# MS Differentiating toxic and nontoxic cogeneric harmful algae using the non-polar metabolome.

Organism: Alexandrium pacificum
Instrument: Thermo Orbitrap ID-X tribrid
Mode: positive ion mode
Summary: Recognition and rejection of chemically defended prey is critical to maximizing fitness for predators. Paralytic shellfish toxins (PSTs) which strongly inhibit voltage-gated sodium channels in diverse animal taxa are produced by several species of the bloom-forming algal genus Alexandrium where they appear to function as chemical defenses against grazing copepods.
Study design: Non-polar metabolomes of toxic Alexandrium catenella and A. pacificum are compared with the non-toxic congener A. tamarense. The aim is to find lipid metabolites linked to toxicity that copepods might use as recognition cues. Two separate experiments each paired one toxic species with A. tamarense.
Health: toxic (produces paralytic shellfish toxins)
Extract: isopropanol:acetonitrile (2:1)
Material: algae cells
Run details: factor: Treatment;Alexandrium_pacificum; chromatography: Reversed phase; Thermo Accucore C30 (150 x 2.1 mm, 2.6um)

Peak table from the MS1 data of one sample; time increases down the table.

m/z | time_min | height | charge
640.551 | 2.54 | 2.4e6 | -
500.373 | 2.54 | 1.7e6 | -
551.467 | 2.54 | 1.5e6 | -
521.457 | 2.54 | 1.5e6 | -
917.591 | 2.54 | 1.1e6 | -
469.445 | 2.54 | 1.1e6 | -
610.577 | 2.54 | 9.7e5 | -
586.504 | 2.54 | 9.6e5 | -
480.441 | 2.54 | 9.5e5 | -
824.661 | 2.54 | 9.5e5 | -
584.367 | 2.54 | 9.1e5 | -
713.576 | 2.54 | 8.8e5 | -
628.551 | 2.54 | 8.1e5 | -
671.513 | 2.54 | 7.1e5 | -
939.573 | 2.55 | 3.8e6 | 1
471.366 | 2.55 | 1.8e6 | -
934.618 | 2.55 | 1.0e6 | -
654.603 | 2.55 | 9.7e5 | -
608.473 | 2.55 | 8.4e5 | -
756.635 | 2.55 | 7.3e5 | -
584.525 | 2.56 | 2.9e6 | 1
486.452 | 2.56 | 2.9e6 | -
538.519 | 2.56 | 1.9e6 | 1
658.468 | 2.56 | 1.8e6 | -
514.483 | 2.56 | 1.8e6 | -
608.525 | 2.56 | 1.3e6 | -
694.562 | 2.56 | 1.2e6 | -
622.541 | 2.56 | 1.2e6 | -
841.579 | 2.56 | 9.0e5 | -
766.656 | 2.56 | 7.9e5 | -
636.520 | 2.56 | 7.7e5 | -
405.357 | 2.57 | 2.4e6 | -
393.373 | 2.57 | 2.1e6 | 1
612.556 | 2.57 | 1.7e6 | -
783.618 | 2.57 | 8.4e5 | -
702.494 | 2.57 | 7.9e5 | -
508.472 | 2.57 | 7.6e5 | -
626.536 | 2.58 | 2.6e6 | -
724.609 | 2.58 | 1.4e6 | 1
427.339 | 2.58 | 1.3e6 | -
652.478 | 2.58 | 8.7e5 | -
627.575 | 2.58 | 8.5e5 | -
700.557 | 2.58 | 8.4e5 | -
653.591 | 2.58 | 7.9e5 | -
794.615 | 2.58 | 7.8e5 | -
694.598 | 2.59 | 1.9e6 | 1
680.583 | 2.59 | 1.6e6 | 1
951.508 | 2.59 | 1.3e6 | -
639.539 | 2.59 | 1.1e6 | -
776.462 | 2.60 | 1.5e6 | -
440.446 | 2.61 | 2.9e6 | 1
505.462 | 2.61 | 1.1e6 | -
682.468 | 2.61 | 1.1e6 | -
378.358 | 2.62 | 3.4e6 | 1
463.415 | 2.62 | 2.9e6 | 1
361.331 | 2.62 | 2.8e6 | -
353.341 | 2.62 | 1.9e6 | 1
769.507 | 2.62 | 1.4e6 | 1
767.509 | 2.62 | 1.4e6 | -
636.556 | 2.62 | 1.3e6 | -
627.539 | 2.62 | 1.2e6 | -
564.447 | 2.62 | 1.1e6 | -
678.494 | 2.62 | 9.8e5 | -
500.467 | 2.62 | 8.2e5 | -
667.607 | 2.62 | 7.4e5 | -
750.588 | 2.62 | 7.3e5 | -
843.558 | 2.63 | 2.3e6 | -
657.497 | 2.63 | 1.4e6 | -
776.438 | 2.63 | 1.4e6 | -
552.535 | 2.64 | 4.8e6 | 1
731.630 | 2.64 | 3.1e6 | 1
566.551 | 2.64 | 2.9e6 | 1
442.473 | 2.64 | 2.0e6 | -
735.734 | 2.64 | 1.5e6 | -
417.370 | 2.64 | 1.4e6 | -
736.737 | 2.64 | 1.1e6 | -
647.486 | 2.64 | 8.0e5 | -
409.368 | 2.64 | 4.1e6 | 1
583.364 | 2.64 | 3.8e6 | -
805.776 | 2.64 | 2.9e6 | 1
704.510 | 2.64 | 2.4e6 | 1
556.494 | 2.64 | 2.3e6 | 1
487.412 | 2.64 | 1.5e6 | -
363.335 | 2.64 | 1.4e6 | -
617.475 | 2.64 | 1.3e6 | -
561.449 | 2.64 | 1.3e6 | -
631.491 | 2.64 | 1.2e6 | -
936.568 | 2.64 | 1.2e6 | -
503.407 | 2.64 | 1.1e6 | -
992.682 | 2.64 | 1.1e6 | 1
714.588 | 2.64 | 1.1e6 | -
854.635 | 2.64 | 1.0e6 | 1
780.635 | 2.64 | 1.0e6 | -
491.446 | 2.64 | 1.0e6 | -
447.381 | 2.64 | 1.0e6 | -
391.357 | 2.64 | 9.1e5 | -
687.517 | 2.64 | 9.0e5 | -
619.455 | 2.64 | 8.1e5 | -
659.486 | 2.64 | 7.7e5 | -
733.559 | 2.64 | 7.2e5 | -
